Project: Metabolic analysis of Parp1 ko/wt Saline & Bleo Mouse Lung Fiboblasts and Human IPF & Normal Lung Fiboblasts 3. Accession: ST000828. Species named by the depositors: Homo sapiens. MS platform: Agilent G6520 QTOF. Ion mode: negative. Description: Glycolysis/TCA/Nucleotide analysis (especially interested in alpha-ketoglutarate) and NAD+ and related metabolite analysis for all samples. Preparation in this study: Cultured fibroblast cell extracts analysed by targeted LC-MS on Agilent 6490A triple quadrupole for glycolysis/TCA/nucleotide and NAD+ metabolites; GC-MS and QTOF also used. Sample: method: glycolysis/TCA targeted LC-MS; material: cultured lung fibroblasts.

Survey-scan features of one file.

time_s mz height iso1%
129 818.308 1.1e3 -
129 520.876 1.1e3 -
129 247.043 8.5e2 -
129 582.891 8.4e2 -
129 329.242 8.4e2 -
129 433.869 8.3e2 -
129 283.118 6.8e2 -
129 130.088 6.6e2 -
129 300.182 6.4e2 -
129 441.286 6.2e2 -
130 240.161 1.1e3 -
130 856.607 7.6e2 -
130 673.502 6.2e2 -
130 385.164 6.2e2 -
130 599.514 6.2e2 -
130 447.325 6.1e2 -
131 817.566 1.7e3 -
131 848.598 9.9e2 -
131 485.277 9.6e2 -
131 416.294 8.8e2 -
131 847.612 8.2e2 -
131 831.600 7.3e2 -
131 101.025 6.1e2 -
131 551.324 5.9e2 -
132 537.506 1.3e3 -
132 654.548 9.8e2 -
132 675.508 9.1e2 -
132 848.584 8.2e2 -
132 646.611 7.4e2 -
132 478.065 7.2e2 -
132 534.487 7.1e2 -
132 494.039 7.1e2 -
132 246.115 7.1e2 -
132 476.365 7.1e2 -
132 702.555 6.6e2 -
132 158.125 6.5e2 -
132 544.339 6.4e2 -
132 388.819 6.3e2 -
133 241.057 1.8e3 -
133 253.216 1.4e3 -
133 393.265 9.3e2 -
133 485.272 8.3e2 -
133 309.223 7.9e2 -
133 789.559 6.4e2 -
133 781.566 6.4e2 -
133 524.874 6.4e2 -
133 577.345 6.3e2 -
134 315.076 1.6e3 -
134 845.603 1.3e3 -
134 219.175 1.2e3 -
134 865.585 9.7e2 -
134 877.609 9.0e2 -
134 707.635 8.1e2 -
134 393.271 8.1e2 -
134 451.323 7.5e2 -
134 388.814 6.7e2 -
135 315.289 1.6e3 -
135 684.594 1.3e3 -
135 680.578 1.3e3 -
135 221.065 1.2e3 -
135 788.546 1.1e3 -
135 779.584 1.0e3 -
135 300.186 7.7e2 -
135 558.462 7.0e2 -
135 723.513 6.7e2 -
135 418.320 6.2e2 -
136 387.274 1.7e3 -
136 225.026 1.4e3 -
136 312.290 1.2e3 -
136 683.580 1.1e3 -
136 375.302 9.5e2 -
136 708.649 8.5e2 -
136 221.152 7.9e2 -
136 242.081 7.7e2 -
136 418.314 7.6e2 -
136 218.034 7.3e2 -
136 322.896 7.1e2 -
136 822.570 6.7e2 -
137 476.066 9.8e2 -
137 982.304 7.6e2 -
137 491.893 6.6e2 -
137 725.528 6.5e2 -
137 465.850 6.4e2 -
137 781.553 6.3e2 -
138 453.298 8.7e2 -
138 403.331 7.2e2 -
138 558.329 6.6e2 -
138 713.572 6.5e2 -
139 1031.012 1.1e3 -
139 780.021 9.1e2 -
139 142.020 6.4e2 -
140 391.259 7.5e2 -
140 200.076 6.4e2 -
140 681.574 6.3e2 -
140 754.536 6.1e2 -
140 487.303 5.9e2 -
141 166.041 1.5e3 -
141 171.102 1.2e3 -
141 125.039 1.1e3 -
141 431.873 1.0e3 -
141 143.034 8.5e2 -
141 343.317 7.2e2 -
141 375.294 6.9e2 -
141 466.324 6.2e2 -
142 814.550 1.0e3 -
142 336.325 8.6e2 -
142 243.177 7.6e2 -
142 405.195 7.2e2 -
142 371.067 6.9e2 -
142 176.044 6.6e2 -
142 845.590 6.4e2 -
143 305.022 1.3e3 -
143 305.245 9.4e2 -
143 683.590 9.0e2 -
143 174.992 8.5e2 -
143 112.048 6.5e2 -
144 219.174 1.4e3 -
144 281.054 1.3e3 -
144 704.596 8.7e2 -
144 494.046 7.3e2 -
144 316.115 6.7e2 -
144 402.325 6.7e2 -
144 425.296 6.5e2 -
144 832.608 5.9e2 -
145 738.528 6.1e2 -
146 422.143 8.5e2 -
146 385.169 8.1e2 -
147 284.267 1.5e3 -
147 241.101 1.1e3 -
147 492.042 9.0e2 -
147 192.957 5.9e2 -
149 279.229 7.7e2 -
150 347.009 1.1e3 -
150 285.100 7.9e2 -
151 127.050 1.4e3 -
151 165.979 9.2e2 -
151 492.887 8.7e2 -
151 841.568 7.5e2 -
151 283.117 6.2e2 -
152 367.219 7.2e2 -
152 487.304 6.4e2 -
153 167.037 9.9e2 -
153 858.973 8.5e2 -
153 298.049 6.9e2 -
153 1006.977 6.1e2 -
153 357.136 6.1e2 -
153 94.925 6.0e2 -
154 289.101 1.2e3 -
154 439.282 1.1e3 -
154 116.928 1.0e3 -
154 218.036 9.7e2 -
154 283.049 8.0e2 -
154 999.026 6.6e2 -
154 405.186 5.9e2 -
155 247.040 9.4e2 -
155 451.316 7.6e2 -
156 152.932 1.5e3 -
156 1008.000 1.4e3 -
156 468.846 1.2e3 -
156 796.548 1.2e3 38
156 414.248 1.1e3 -
156 603.958 1.1e3 -
156 593.978 1.0e3 -
156 840.005 1.0e3 -
156 999.012 9.9e2 -
156 305.248 9.7e2 -
156 425.301 8.4e2 -
156 782.562 6.4e2 -
156 571.463 5.9e2 -
157 802.554 1.5e3 -
157 461.229 1.5e3 -
157 415.247 1.4e3 -
157 795.550 1.1e3 -
157 757.978 9.3e2 -
157 754.543 9.3e2 50
157 219.044 8.8e2 -
157 481.964 8.7e2 -
157 770.530 7.8e2 -
157 803.568 7.2e2 -
157 781.562 7.0e2 -
157 709.939 6.9e2 -
158 129.092 1.2e3 -
158 469.946 9.2e2 -
158 485.281 7.3e2 -
158 1036.070 6.1e2 -
159 211.127 1.2e3 -
159 322.187 1.1e3 -
159 388.153 1.1e3 -
159 564.361 8.7e2 -
159 532.298 8.5e2 -
159 825.578 6.3e2 -
160 552.336 1.6e3 39
160 528.292 1.2e3 -
160 802.567 1.2e3 -
160 884.005 1.1e3 -
160 357.930 9.9e2 -
160 760.566 7.8e2 -
160 212.078 6.8e2 -
160 92.927 6.7e2 -
161 759.573 1.7e3 -
161 840.573 1.7e3 57
161 558.328 1.5e3 29
161 866.590 1.4e3 -
161 868.605 1.3e3 -
161 283.116 1.1e3 -
161 817.571 1.0e3 -
161 687.546 9.0e2 -
161 869.619 8.9e2 -
161 968.997 8.2e2 -
162 828.581 1.2e3 -
162 227.203 1.1e3 -
162 544.337 1.1e3 -
162 854.616 9.3e2 -
162 130.085 8.3e2 -
162 557.321 7.5e2 -
162 377.152 7.4e2 -
162 602.337 7.2e2 -
163 264.160 1.5e3 -
163 516.321 1.4e3 36
163 125.034 1.2e3 -
163 777.573 1.1e3 -
163 317.102 1.1e3 -
163 538.348 9.0e2 -
163 858.981 6.3e2 -
164 263.095 1.6e3 -
164 779.586 1.1e3 -
164 117.035 9.7e2 -
164 223.068 7.3e2 -
164 347.008 6.9e2 -
165 242.086 1.4e3 -
165 403.112 1.0e3 -
165 143.036 9.5e2 -
165 152.044 8.1e2 -
165 269.247 7.8e2 -
165 131.033 7.0e2 -
165 1031.006 6.5e2 -
166 356.102 1.5e3 -
166 183.070 1.4e3 -
166 332.056 8.2e2 -
167 154.945 1.1e3 -
167 129.090 8.5e2 -
167 269.243 6.6e2 -
167 107.048 6.3e2 -
167 187.097 6.1e2 -
168 760.528 1.0e3 -
168 200.077 9.9e2 -
168 446.188 8.9e2 -
168 407.167 6.7e2 -
169 176.988 1.2e3 -
169 464.853 8.0e2 -
169 1031.022 7.8e2 -
169 174.990 6.4e2 -
170 128.035 1.2e3 -
171 211.132 1.3e3 -
171 253.086 6.9e2 -
172 700.529 1.1e3 63
172 741.530 9.3e2 -
172 744.549 8.5e2 55
172 116.072 6.1e2 -
173 223.024 1.4e3 -
173 714.507 1.2e3 52
173 215.163 7.4e2 -
173 701.520 6.2e2 -
173 688.494 6.0e2 -
174 247.041 9.0e2 -
174 265.147 6.9e2 -
174 199.169 6.8e2 -
174 492.045 6.6e2 -
174 249.033 6.3e2 -
176 716.523 1.4e3 -
176 283.052 8.1e2 -
176 225.080 7.1e2 -
178 143.033 1.1e3 -
178 180.061 9.3e2 -
178 269.081 7.1e2 -
179 421.131 1.0e3 -
179 209.066 7.2e2 -
179 779.565 5.9e2 -
180 492.043 7.8e2 -
180 269.247 7.6e2 -
180 143.036 7.2e2 -
181 172.957 1.5e3 -
182 183.004 7.9e2 -
182 112.051 7.8e2 -
182 587.497 7.3e2 -
182 269.243 7.0e2 -
183 978.976 9.8e2 -
183 531.200 6.0e2 -
184 491.338 8.5e2 -
184 199.165 7.5e2 -
184 174.991 7.2e2 -
184 463.130 7.1e2 -
184 219.038 6.8e2 -
185 208.071 1.5e3 -
185 302.066 1.2e3 -
185 305.035 1.0e3 -
185 197.062 8.6e2 -
185 994.027 6.6e2 -
185 283.050 6.2e2 -
186 326.105 1.4e3 -
186 357.091 1.1e3 -
186 463.306 9.0e2 -
186 757.981 7.4e2 -
186 301.103 7.0e2 -
186 156.989 7.0e2 -
186 279.229 6.3e2 -
187 897.018 1.4e3 -
187 794.553 8.8e2 -
187 303.234 8.3e2 -
187 593.976 8.0e2 -
187 840.004 7.7e2 -
187 937.959 6.8e2 -
187 242.216 6.8e2 -
187 387.013 6.6e2 -
187 492.342 6.4e2 -
188 150.933 1.1e3 -
188 477.323 1.0e3 -
188 999.017 9.1e2 -
188 211.076 7.3e2 -
190 761.578 9.5e2 -
190 466.851 6.0e2 -
191 389.162 7.5e2 -
191 137.036 6.6e2 -
192 209.071 8.0e2 -
193 242.173 6.7e2 -
194 271.092 1.2e3 -
195 325.081 1.4e3 -
195 547.364 1.4e3 -
195 1008.009 1.1e3 33
196 208.071 1.1e3 -
196 1031.014 1.0e3 -
196 279.230 6.3e2 -
197 335.131 1.2e3 -
197 857.528 9.3e2 62
197 266.089 7.9e2 -
197 174.993 7.6e2 -
199 242.177 9.8e2 -
199 211.072 6.8e2 -
199 866.007 6.2e2 -
199 709.939 5.9e2 -
200 131.032 6.8e2 -
200 831.522 6.5e2 -
200 137.033 6.3e2 -
201 807.513 1.5e3 54
201 310.125 1.1e3 -
201 230.091 7.8e2 -
201 303.230 7.4e2 -
201 152.932 7.2e2 -
201 788.518 6.2e2 -
201 782.503 6.1e2 -
201 577.377 6.0e2 -
202 833.532 1.2e3 -
202 177.040 6.9e2 -
202 850.570 6.0e2 -
203 464.311 1.6e3 -
203 783.514 1.2e3 44
203 809.531 9.3e2 48
203 811.544 6.6e2 -
204 281.043 1.2e3 -
204 787.455 1.1e3 -
204 800.549 9.6e2 -
204 311.167 9.3e2 -
204 481.963 7.7e2 -
204 221.014 6.2e2 -
205 765.497 1.3e3 -
205 223.023 7.9e2 -
205 596.333 7.5e2 -
205 1010.011 6.9e2 -
206 247.040 1.3e3 -
206 849.549 7.8e2 -
206 526.289 7.8e2 -
206 286.101 6.4e2 -
206 477.287 6.0e2 -
207 781.506 1.2e3 41
207 310.127 1.1e3 -
207 218.029 9.7e2 -
207 490.278 8.3e2 -
207 785.527 6.2e2 -
208 395.247 1.4e3 -
208 349.240 1.4e3 -
208 457.183 1.3e3 -
208 524.276 1.2e3 39
208 757.501 8.5e2 -
208 185.153 6.5e2 -
208 787.535 6.0e2 -
208 150.000 5.9e2 -
209 741.472 1.4e3 -
209 438.293 9.8e2 -
209 439.277 8.8e2 -
209 790.513 8.1e2 -
209 340.988 7.0e2 -
209 116.072 5.9e2 -
210 336.227 1.7e3 -
210 253.218 1.2e3 -
210 464.302 1.1e3 -
210 235.177 1.0e3 -
210 801.560 8.6e2 52
210 269.244 7.8e2 -
210 994.019 6.9e2 -
210 154.947 6.9e2 -
